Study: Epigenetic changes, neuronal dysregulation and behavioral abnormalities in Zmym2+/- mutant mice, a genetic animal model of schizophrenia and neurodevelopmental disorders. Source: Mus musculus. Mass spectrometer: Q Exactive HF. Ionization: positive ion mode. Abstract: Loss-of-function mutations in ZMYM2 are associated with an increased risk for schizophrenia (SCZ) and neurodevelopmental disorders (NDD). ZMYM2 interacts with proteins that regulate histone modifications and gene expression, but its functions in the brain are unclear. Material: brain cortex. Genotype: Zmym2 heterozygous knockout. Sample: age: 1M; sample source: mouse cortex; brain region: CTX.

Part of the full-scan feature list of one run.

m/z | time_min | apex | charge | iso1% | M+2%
118.065 | 14.49 | 2.7e5 | - | - | -
141.000 | 14.50 | 2.7e5 | - | - | -
125.987 | 14.53 | 9.4e5 | - | - | -
231.116 | 14.53 | 6.8e5 | - | - | -
114.066 | 14.53 | 6.1e5 | - | - | -
124.087 | 14.53 | 4.8e5 | - | - | -
141.001 | 14.53 | 2.6e5 | - | - | -
216.085 | 14.53 | 5.5e5 | - | - | -
146.165 | 14.55 | 2.1e6 | - | - | -
100.076 | 14.55 | 1.9e6 | - | - | -
118.087 | 14.56 | 8.1e5 | - | - | -
124.087 | 14.56 | 4.7e5 | - | - | -
141.001 | 14.56 | 2.7e5 | - | - | -
182.985 | 14.56 | 9.7e5 | - | - | -
74.097 | 14.56 | 1.3e6 | - | - | -
125.987 | 14.59 | 1.0e6 | - | - | -
118.087 | 14.60 | 8.4e5 | - | - | -
100.076 | 14.60 | 2.0e6 | - | - | -
125.987 | 14.62 | 9.9e5 | - | - | -
146.165 | 14.63 | 2.0e6 | - | - | -
198.185 | 14.64 | 1.6e6 | - | - | -
84.960 | 14.64 | 2.6e5 | - | - | -
182.985 | 14.65 | 1.0e6 | - | - | -
118.087 | 14.65 | 8.3e5 | - | - | -
146.165 | 14.65 | 2.1e6 | - | - | -
118.065 | 14.65 | 2.6e5 | - | - | -
100.076 | 14.66 | 2.0e6 | - | - | -
141.001 | 14.67 | 2.7e5 | - | - | -
74.097 | 14.68 | 1.2e6 | - | - | -
124.087 | 14.68 | 4.8e5 | - | - | -
100.076 | 14.69 | 2.0e6 | - | - | -
74.097 | 14.69 | 1.2e6 | - | - | -
100.076 | 14.69 | 2.0e6 | - | - | -
146.165 | 14.70 | 1.9e6 | - | - | -
100.076 | 14.70 | 1.8e6 | - | - | -
114.067 | 14.71 | 6.7e5 | - | - | -
74.097 | 14.72 | 1.2e6 | - | - | -
141.001 | 14.72 | 2.6e5 | - | - | -
196.170 | 14.72 | 9.3e5 | - | - | -
141.959 | 14.72 | 9.2e5 | - | - | -
100.076 | 14.73 | 1.9e6 | - | - | -
118.065 | 14.73 | 2.6e5 | - | - | -
125.987 | 14.74 | 9.7e5 | - | - | -
74.096 | 14.77 | 1.1e6 | - | - | -
216.085 | 14.77 | 5.7e5 | - | - | -
141.001 | 14.77 | 2.7e5 | - | - | -
182.985 | 14.78 | 1.1e6 | - | - | -
118.065 | 14.79 | 2.7e5 | - | - | -
100.076 | 14.80 | 2.0e6 | - | - | -
74.097 | 14.80 | 1.2e6 | - | - | -
100.076 | 14.81 | 1.8e6 | - | - | -
74.096 | 14.82 | 1.3e6 | - | - | -
182.985 | 14.82 | 1.1e6 | - | - | -
118.087 | 14.82 | 8.0e5 | - | - | -
124.087 | 14.82 | 4.5e5 | - | - | -
100.076 | 14.83 | 2.0e6 | - | - | -
74.096 | 14.83 | 1.2e6 | - | - | -
100.076 | 14.84 | 2.0e6 | - | - | -
146.165 | 14.85 | 1.9e6 | - | - | -
125.987 | 14.85 | 9.5e5 | - | - | -
118.087 | 14.85 | 8.2e5 | - | - | -
100.076 | 14.87 | 2.0e6 | - | - | -
216.085 | 14.87 | 5.4e5 | - | - | -
118.065 | 14.87 | 2.9e5 | - | - | -
141.001 | 14.87 | 2.7e5 | - | - | -
198.186 | 14.88 | 1.6e6 | - | - | -
141.959 | 14.88 | 9.6e5 | - | - | -
118.087 | 14.88 | 8.2e5 | - | - | -
124.087 | 14.89 | 4.8e5 | - | - | -
214.093 | 14.89 | 2.4e5 | - | - | -
196.170 | 14.90 | 8.7e5 | - | - | -
118.066 | 14.90 | 2.6e5 | - | - | -
125.987 | 14.91 | 9.2e5 | - | - | -
74.097 | 14.92 | 1.2e6 | - | - | -
118.087 | 14.92 | 8.0e5 | - | - | -
198.185 | 14.92 | 1.6e6 | 1 | 14 | -
196.170 | 14.92 | 8.8e5 | - | - | -
141.959 | 14.93 | 9.2e5 | - | - | -
118.066 | 14.95 | 2.7e5 | - | - | -
74.097 | 14.95 | 1.2e6 | - | - | -
141.001 | 14.96 | 2.7e5 | - | - | -
74.097 | 14.97 | 1.2e6 | - | - | -
74.097 | 14.98 | 1.2e6 | - | - | -
182.985 | 14.98 | 1.2e6 | - | - | -
118.087 | 14.98 | 8.6e5 | - | - | -
247.167 | 14.98 | 5.7e5 | - | - | -
167.013 | 14.98 | 5.3e5 | - | - | -
124.087 | 14.98 | 5.0e5 | - | - | -
100.076 | 14.99 | 2.0e6 | - | - | -
146.165 | 14.99 | 1.9e6 | 1 | 1 | -
198.185 | 14.99 | 1.6e6 | 1 | 14 | -
74.097 | 14.99 | 1.2e6 | - | - | -
141.959 | 14.99 | 1.0e6 | - | - | -
196.170 | 14.99 | 9.0e5 | - | - | -
125.987 | 14.99 | 1.0e6 | - | - | -
216.086 | 14.99 | 5.4e5 | - | - | -
114.067 | 15.00 | 7.5e5 | - | - | -
100.076 | 15.01 | 1.9e6 | - | - | -
146.165 | 15.01 | 1.8e6 | - | - | -
74.097 | 15.02 | 1.3e6 | - | - | -
125.987 | 15.02 | 9.1e5 | - | - | -
182.985 | 15.03 | 1.1e6 | - | - | -
141.001 | 15.03 | 2.6e5 | - | - | -
100.076 | 15.04 | 1.9e6 | - | - | -
74.097 | 15.04 | 1.2e6 | - | - | -
125.987 | 15.04 | 9.3e5 | - | - | -
118.065 | 15.04 | 2.6e5 | - | - | -
118.065 | 15.06 | 2.7e5 | - | - | -
141.001 | 15.06 | 2.6e5 | - | - | -
182.985 | 15.07 | 1.2e6 | - | - | -
125.987 | 15.07 | 9.6e5 | - | - | -
216.085 | 15.07 | 5.5e5 | - | - | -
141.959 | 15.07 | 1.0e6 | - | - | -
124.087 | 15.07 | 5.0e5 | - | - | -
184.074 | 15.07 | 2.8e5 | - | - | -
74.096 | 15.07 | 1.2e6 | - | - | -
100.076 | 15.08 | 1.8e6 | - | - | -
74.097 | 15.08 | 1.1e6 | - | - | -
100.076 | 15.09 | 2.0e6 | - | - | -
118.065 | 15.10 | 2.8e5 | - | - | -
146.165 | 15.12 | 1.7e6 | - | - | -
118.087 | 15.12 | 8.1e5 | - | - | -
125.987 | 15.12 | 1.0e6 | - | - | -
124.087 | 15.12 | 4.5e5 | - | - | -
196.170 | 15.13 | 9.0e5 | - | - | -
84.960 | 15.13 | 2.8e5 | - | - | -
216.085 | 15.14 | 5.8e5 | - | - | -
118.065 | 15.14 | 2.7e5 | - | - | -
141.959 | 15.14 | 1.0e6 | - | - | -
141.001 | 15.15 | 2.8e5 | - | - | -
74.097 | 15.15 | 1.2e6 | - | - | -
182.985 | 15.15 | 1.2e6 | - | - | -
141.959 | 15.17 | 1.0e6 | - | - | -
198.185 | 15.17 | 1.6e6 | - | - | -
231.116 | 15.17 | 7.0e5 | - | - | -
216.085 | 15.17 | 5.5e5 | - | - | -
125.987 | 15.18 | 9.3e5 | - | - | -
196.170 | 15.19 | 9.0e5 | - | - | -
118.065 | 15.19 | 2.6e5 | - | - | -
100.076 | 15.22 | 2.0e6 | - | - | -
146.165 | 15.22 | 1.6e6 | - | - | -
184.074 | 15.22 | 2.6e5 | - | - | -
125.987 | 15.23 | 1.0e6 | - | - | -
118.087 | 15.23 | 8.2e5 | - | - | -
216.085 | 15.23 | 5.6e5 | - | - | -
74.097 | 15.24 | 1.3e6 | - | - | -
118.065 | 15.24 | 2.6e5 | - | - | -
100.076 | 15.25 | 1.9e6 | - | - | -
124.087 | 15.25 | 4.6e5 | - | - | -
184.074 | 15.25 | 2.6e5 | - | - | -
141.959 | 15.26 | 1.1e6 | - | - | -
141.001 | 15.28 | 2.7e5 | - | - | -
74.096 | 15.29 | 1.2e6 | - | - | -
146.165 | 15.29 | 1.5e6 | - | - | -
124.087 | 15.30 | 4.8e5 | - | - | -
146.165 | 15.30 | 1.6e6 | - | - | -
74.097 | 15.31 | 1.2e6 | - | - | -
182.985 | 15.31 | 1.2e6 | - | - | -
196.170 | 15.31 | 9.5e5 | - | - | -
118.087 | 15.31 | 8.0e5 | - | - | -
141.959 | 15.32 | 1.1e6 | - | - | -
216.085 | 15.32 | 5.8e5 | - | - | -
118.065 | 15.32 | 2.5e5 | - | - | -
141.000 | 15.33 | 2.8e5 | - | - | -
114.066 | 15.33 | 6.3e5 | - | - | -
100.076 | 15.34 | 2.1e6 | - | - | -
198.185 | 15.34 | 1.6e6 | - | - | -
118.065 | 15.34 | 2.8e5 | - | - | -
231.116 | 15.35 | 6.7e5 | - | - | -
125.987 | 15.35 | 9.6e5 | - | - | -
146.165 | 15.37 | 1.5e6 | - | - | -
124.087 | 15.37 | 4.5e5 | - | - | -
184.074 | 15.37 | 2.5e5 | - | - | -
125.987 | 15.37 | 9.3e5 | - | - | -
100.076 | 15.37 | 1.9e6 | - | - | -
74.097 | 15.38 | 1.1e6 | - | - | -
141.001 | 15.39 | 2.7e5 | - | - | -
125.987 | 15.39 | 9.9e5 | - | - | -
114.066 | 15.39 | 5.4e5 | - | - | -
74.096 | 15.40 | 1.2e6 | - | - | -
184.074 | 15.41 | 2.6e5 | - | - | -
231.116 | 15.42 | 6.8e5 | - | - | -
100.076 | 15.42 | 2.0e6 | - | - | -
146.165 | 15.42 | 1.5e6 | - | - | -
124.087 | 15.44 | 4.6e5 | - | - | -
125.987 | 15.45 | 9.2e5 | - | - | -
74.097 | 15.49 | 1.2e6 | - | - | -
118.087 | 15.49 | 7.5e5 | - | - | -
216.085 | 15.49 | 5.8e5 | - | - | -
141.000 | 15.49 | 2.8e5 | - | - | -
141.959 | 15.51 | 1.0e6 | - | - | -
216.085 | 15.51 | 5.5e5 | - | - | -
182.985 | 15.51 | 1.2e6 | - | - | -
231.116 | 15.51 | 6.7e5 | - | - | -
146.165 | 15.52 | 1.4e6 | - | - | -
100.076 | 15.52 | 1.9e6 | - | - | -
141.959 | 15.52 | 1.1e6 | - | - | -
124.087 | 15.52 | 4.3e5 | - | - | -
141.001 | 15.54 | 2.6e5 | - | - | -
100.076 | 15.55 | 2.0e6 | - | - | -
74.096 | 15.55 | 1.2e6 | - | - | -
196.170 | 15.56 | 8.6e5 | - | - | -
114.067 | 15.56 | 5.4e5 | - | - | -
118.087 | 15.57 | 8.1e5 | - | - | -
198.185 | 15.57 | 1.6e6 | - | - | -
182.985 | 15.57 | 1.3e6 | - | - | -
125.987 | 15.58 | 9.9e5 | - | - | -
118.065 | 15.58 | 2.7e5 | - | - | -
146.165 | 15.59 | 1.5e6 | - | - | -
182.985 | 15.59 | 1.3e6 | - | - | -
141.959 | 15.59 | 1.2e6 | - | - | -
114.066 | 15.59 | 6.8e5 | - | - | -
247.167 | 15.59 | 5.7e5 | - | - | -
118.087 | 15.59 | 7.9e5 | - | - | -
124.087 | 15.59 | 4.5e5 | - | - | -
196.170 | 15.60 | 9.3e5 | - | - | -
141.000 | 15.60 | 2.7e5 | - | - | -
231.116 | 15.61 | 6.9e5 | - | - | -
100.076 | 15.62 | 2.0e6 | - | - | -
216.085 | 15.63 | 6.1e5 | - | - | -
84.960 | 15.63 | 2.7e5 | - | - | -
125.987 | 15.63 | 9.2e5 | - | - | -
182.985 | 15.65 | 1.3e6 | - | - | -
118.065 | 15.65 | 2.6e5 | - | - | -
125.987 | 15.66 | 9.2e5 | - | - | -
118.087 | 15.66 | 7.8e5 | - | - | -
141.959 | 15.68 | 1.1e6 | - | - | -
216.085 | 15.69 | 5.8e5 | - | - | -
114.066 | 15.69 | 5.7e5 | - | - | -
141.959 | 15.70 | 1.1e6 | - | - | -
231.116 | 15.70 | 6.9e5 | - | - | -
196.170 | 15.70 | 9.0e5 | - | - | -
141.000 | 15.71 | 2.5e5 | - | - | -
118.087 | 15.72 | 7.8e5 | - | - | -
124.087 | 15.72 | 4.8e5 | - | - | -
146.165 | 15.73 | 1.3e6 | - | - | -
118.065 | 15.74 | 2.6e5 | - | - | -
74.096 | 15.74 | 1.2e6 | - | - | -
124.087 | 15.75 | 4.6e5 | - | - | -
141.001 | 15.75 | 2.5e5 | - | - | -
141.959 | 15.76 | 1.1e6 | - | - | -
100.076 | 15.77 | 2.0e6 | - | - | -
74.097 | 15.77 | 1.3e6 | - | - | -
125.987 | 15.77 | 9.5e5 | - | - | -
114.067 | 15.77 | 5.3e5 | - | - | -
141.959 | 15.78 | 1.1e6 | - | - | -
84.960 | 15.78 | 2.5e5 | - | - | -
198.185 | 15.78 | 1.6e6 | - | - | -
196.170 | 15.78 | 9.0e5 | - | - | -
159.969 | 15.78 | 2.4e5 | - | - | -
118.065 | 15.79 | 2.5e5 | - | - | -
216.085 | 15.79 | 5.6e5 | - | - | -
141.001 | 15.79 | 2.7e5 | - | - | -
141.959 | 15.80 | 1.2e6 | - | - | -
118.065 | 15.80 | 2.7e5 | - | - | -
124.087 | 15.81 | 4.8e5 | - | - | -
100.076 | 15.81 | 1.9e6 | - | - | -
146.165 | 15.81 | 1.2e6 | - | - | -
216.085 | 15.83 | 5.4e5 | - | - | -
118.065 | 15.83 | 2.7e5 | - | - | -
141.000 | 15.83 | 2.7e5 | - | - | -
74.096 | 15.85 | 1.3e6 | - | - | -
216.085 | 15.86 | 5.7e5 | - | - | -
118.087 | 15.87 | 7.9e5 | - | - | -
247.167 | 15.87 | 5.3e5 | - | - | -
124.087 | 15.87 | 4.7e5 | - | - | -
118.065 | 15.87 | 2.6e5 | - | - | -
198.185 | 15.88 | 1.6e6 | - | - | -
146.165 | 15.88 | 1.3e6 | - | - | -
141.959 | 15.88 | 1.2e6 | - | - | -
125.987 | 15.88 | 9.7e5 | - | - | -
231.116 | 15.88 | 6.6e5 | - | - | -
141.001 | 15.88 | 2.7e5 | - | - | -
100.076 | 15.90 | 2.0e6 | - | - | -
182.985 | 15.90 | 1.4e6 | - | - | -
196.170 | 15.90 | 9.0e5 | - | - | -
118.065 | 15.90 | 2.6e5 | - | - | -
141.959 | 15.90 | 1.1e6 | - | - | -
198.185 | 15.92 | 1.5e6 | - | - | -
141.001 | 15.92 | 2.7e5 | - | - | -
118.087 | 15.93 | 7.3e5 | - | - | -
216.085 | 15.94 | 5.7e5 | - | - | -
182.985 | 15.96 | 1.3e6 | - | - | -
74.097 | 15.96 | 1.3e6 | - | - | -
118.087 | 15.96 | 7.7e5 | - | - | -
124.087 | 15.96 | 4.8e5 | - | - | -
141.001 | 15.96 | 2.7e5 | - | - | -
198.185 | 15.96 | 1.5e6 | - | - | -
100.076 | 15.97 | 1.9e6 | - | - | -
125.987 | 15.98 | 8.9e5 | - | - | -
74.097 | 15.99 | 1.2e6 | - | - | -
